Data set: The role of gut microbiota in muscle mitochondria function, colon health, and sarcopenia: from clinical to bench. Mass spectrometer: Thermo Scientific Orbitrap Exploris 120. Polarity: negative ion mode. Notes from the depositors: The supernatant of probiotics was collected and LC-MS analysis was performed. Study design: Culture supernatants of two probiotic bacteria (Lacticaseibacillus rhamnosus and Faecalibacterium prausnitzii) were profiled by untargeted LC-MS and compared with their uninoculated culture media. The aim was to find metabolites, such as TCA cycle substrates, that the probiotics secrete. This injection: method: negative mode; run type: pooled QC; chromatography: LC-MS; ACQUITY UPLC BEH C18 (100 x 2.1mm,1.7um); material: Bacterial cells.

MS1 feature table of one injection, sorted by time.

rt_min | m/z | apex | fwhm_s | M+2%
0.72 | 399.1 | 1.5e6 | 7 | -
0.72 | 333.1 | 1.2e6 | 4 | -
0.72 | 354.2 | 7.6e5 | 8 | -
0.72 | 341.1 | 7.1e5 | 7 | -
0.72 | 672.3 | 6.9e5 | 4 | -
0.72 | 795.4 | 3.2e5 | 5 | -
0.72 | 839.4 | 2.4e5 | 6 | -
0.72 | 390.2 | 1.8e5 | 5 | -
0.72 | 337.2 | 1.6e5 | 6 | -
0.73 | 152.1 | 6.2e5 | 7 | -
0.73 | 357.2 | 3.8e5 | 3 | -
0.73 | 473.2 | 3.1e5 | 3 | -
0.73 | 108.0 | 2.9e5 | 10 | -
0.73 | 588.3 | 1.8e5 | 5 | -
0.73 | 709.3 | 1.7e5 | 5 | -
0.74 | 300.1 | 1.9e6 | 3 | -
0.74 | 343.1 | 1.7e6 | 3 | -
0.74 | 221.1 | 1.0e6 | 5 | -
0.74 | 189.0 | 9.4e5 | 9 | -
0.74 | 264.1 | 9.4e5 | 6 | -
0.74 | 367.2 | 7.8e5 | 3 | -
0.74 | 370.1 | 3.9e5 | 5 | -
0.74 | 368.1 | 3.5e5 | 3 | -
0.74 | 381.2 | 2.7e5 | 3 | -
0.75 | 649.4 | 1.2e6 | 6 | -
0.75 | 177.0 | 9.8e5 | 5 | -
0.75 | 319.1 | 6.5e5 | 4 | -
0.75 | 355.1 | 4.5e5 | 3 | -
0.75 | 140.0 | 4.3e5 | 12 | -
0.75 | 632.4 | 2.9e5 | 4 | -
0.75 | 118.0 | 2.3e5 | 6 | -
0.75 | 338.1 | 2.2e5 | 9 | -
0.75 | 90.0 | 1.5e5 | 5 | -
0.76 | 716.4 | 7.1e5 | 7 | -
0.76 | 393.1 | 5.5e5 | 5 | -
0.76 | 412.2 | 4.1e5 | 5 | -
0.76 | 336.1 | 3.8e5 | 3 | -
0.76 | 462.2 | 1.9e5 | 4 | -
0.77 | 309.1 | 2.4e6 | 4 | -
0.77 | 359.1 | 1.3e6 | 3 | -
